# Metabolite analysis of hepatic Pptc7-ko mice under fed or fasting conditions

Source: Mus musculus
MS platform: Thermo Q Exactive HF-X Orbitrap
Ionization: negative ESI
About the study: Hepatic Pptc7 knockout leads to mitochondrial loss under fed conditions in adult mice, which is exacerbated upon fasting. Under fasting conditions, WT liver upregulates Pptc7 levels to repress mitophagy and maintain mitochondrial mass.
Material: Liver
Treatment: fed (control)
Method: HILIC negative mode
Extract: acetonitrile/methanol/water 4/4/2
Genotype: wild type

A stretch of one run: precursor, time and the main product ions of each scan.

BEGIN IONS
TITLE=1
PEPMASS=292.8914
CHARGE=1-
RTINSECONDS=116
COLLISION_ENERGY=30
232.9244 22
274.8808 100
292.8914 23
END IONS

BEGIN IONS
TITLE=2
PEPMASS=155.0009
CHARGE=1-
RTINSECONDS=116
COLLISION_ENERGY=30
59.0128 100
END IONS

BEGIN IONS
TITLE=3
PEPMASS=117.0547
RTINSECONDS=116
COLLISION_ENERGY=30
71.0492 89
99.9248 100
117.0547 99
END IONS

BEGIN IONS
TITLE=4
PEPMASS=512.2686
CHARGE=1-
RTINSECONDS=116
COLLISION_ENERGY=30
434.8064 1
512.2687 100
END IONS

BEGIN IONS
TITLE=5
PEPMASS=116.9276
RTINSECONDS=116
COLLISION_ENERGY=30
71.0492 11
99.9248 11
116.9276 100
END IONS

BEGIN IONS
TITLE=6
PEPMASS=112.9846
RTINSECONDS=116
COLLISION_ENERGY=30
68.9947 100
112.9845 8
END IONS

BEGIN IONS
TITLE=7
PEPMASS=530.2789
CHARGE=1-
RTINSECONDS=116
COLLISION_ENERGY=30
64.0583 1
99.9054 1
122.9748 3
217.2543 1
311.2032 1
385.9418 1
444.1497 1
457.3737 1
530.2793 100
END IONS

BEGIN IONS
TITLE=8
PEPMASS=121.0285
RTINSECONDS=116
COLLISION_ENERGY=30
50.0336 2
53.8956 2
77.0386 6
79.9562 12
121.0285 100
END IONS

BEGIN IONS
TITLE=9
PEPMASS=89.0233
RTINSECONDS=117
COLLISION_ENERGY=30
51.9959 1
60.9919 1
62.0025 1
71.0127 2
87.0078 2
89.0233 100
END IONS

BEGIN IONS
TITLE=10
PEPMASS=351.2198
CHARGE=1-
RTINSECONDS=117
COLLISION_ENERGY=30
255.2327 43
273.1947 12
274.8802 3
332.8445 2
333.2071 3
351.2177 100
END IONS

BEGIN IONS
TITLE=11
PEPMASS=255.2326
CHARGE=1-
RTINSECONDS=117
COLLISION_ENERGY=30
61.9872 1
99.0077 2
154.9464 7
172.9571 7
176.9283 1
194.9394 1
236.8957 1
255.2328 100
END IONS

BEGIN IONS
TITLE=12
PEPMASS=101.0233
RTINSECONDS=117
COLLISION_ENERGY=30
57.0333 9
73.0284 8
101.0233 100
END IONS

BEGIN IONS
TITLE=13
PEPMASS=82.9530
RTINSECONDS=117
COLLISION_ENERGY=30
66.9581 4
82.9531 100
END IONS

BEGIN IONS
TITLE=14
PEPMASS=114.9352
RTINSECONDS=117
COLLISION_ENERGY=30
97.9302 1
114.9353 100
END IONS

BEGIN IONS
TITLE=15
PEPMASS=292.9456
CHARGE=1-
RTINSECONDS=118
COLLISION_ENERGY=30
232.9245 24
274.8810 100
END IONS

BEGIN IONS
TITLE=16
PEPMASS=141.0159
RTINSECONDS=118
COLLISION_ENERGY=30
59.0127 100
141.0198 58
END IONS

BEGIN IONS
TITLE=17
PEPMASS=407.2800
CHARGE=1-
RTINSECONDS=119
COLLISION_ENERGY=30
134.0464 2
254.9066 1
389.2693 1
405.2646 2
407.2802 100
END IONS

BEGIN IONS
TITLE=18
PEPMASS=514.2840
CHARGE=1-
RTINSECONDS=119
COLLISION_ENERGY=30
514.2843 100
END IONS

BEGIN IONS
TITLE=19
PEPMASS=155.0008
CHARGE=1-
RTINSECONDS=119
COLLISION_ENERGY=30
59.0128 100
END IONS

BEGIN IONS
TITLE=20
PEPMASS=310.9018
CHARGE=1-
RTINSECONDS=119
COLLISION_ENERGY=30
274.8808 100
292.8914 57
END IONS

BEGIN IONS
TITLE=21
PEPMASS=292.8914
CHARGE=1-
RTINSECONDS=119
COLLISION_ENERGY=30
232.9244 24
274.8808 100
292.8914 22
END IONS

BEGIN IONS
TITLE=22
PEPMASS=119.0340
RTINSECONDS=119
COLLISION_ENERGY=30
54.0525 12
57.9354 10
59.0127 21
61.9872 12
79.9562 100
101.9231 30
END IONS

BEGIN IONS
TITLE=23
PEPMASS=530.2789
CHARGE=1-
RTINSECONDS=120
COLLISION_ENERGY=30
72.9058 1
122.9748 2
136.8683 1
159.9516 1
160.1857 1
226.8991 1
326.7342 1
350.3390 1
404.0210 1
530.2795 100
END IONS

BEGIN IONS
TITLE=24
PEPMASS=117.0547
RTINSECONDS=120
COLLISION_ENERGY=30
71.0491 86
99.9247 72
117.0547 100
END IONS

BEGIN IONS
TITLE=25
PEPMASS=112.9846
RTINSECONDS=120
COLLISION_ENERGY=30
68.9947 100
112.9844 7
END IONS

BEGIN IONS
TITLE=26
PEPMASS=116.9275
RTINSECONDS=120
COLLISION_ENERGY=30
59.0128 1
71.0491 13
99.9247 12
116.9275 100
END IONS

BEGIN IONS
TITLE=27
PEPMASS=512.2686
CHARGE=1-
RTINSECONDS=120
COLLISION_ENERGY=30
227.0016 1
434.8053 1
512.2683 100
END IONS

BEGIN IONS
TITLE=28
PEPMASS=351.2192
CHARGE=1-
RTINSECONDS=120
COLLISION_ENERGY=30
255.2327 48
273.1946 10
292.8914 2
332.8447 2
333.2072 2
351.2175 100
END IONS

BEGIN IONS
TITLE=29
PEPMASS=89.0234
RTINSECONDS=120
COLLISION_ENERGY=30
60.9920 1
71.0127 3
75.1050 1
85.8867 1
87.0076 2
89.0233 100
END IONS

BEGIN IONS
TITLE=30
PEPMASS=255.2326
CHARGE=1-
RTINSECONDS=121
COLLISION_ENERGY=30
61.9872 1
99.0078 1
154.9465 6
172.9572 6
194.9391 1
236.8955 1
255.2328 100
END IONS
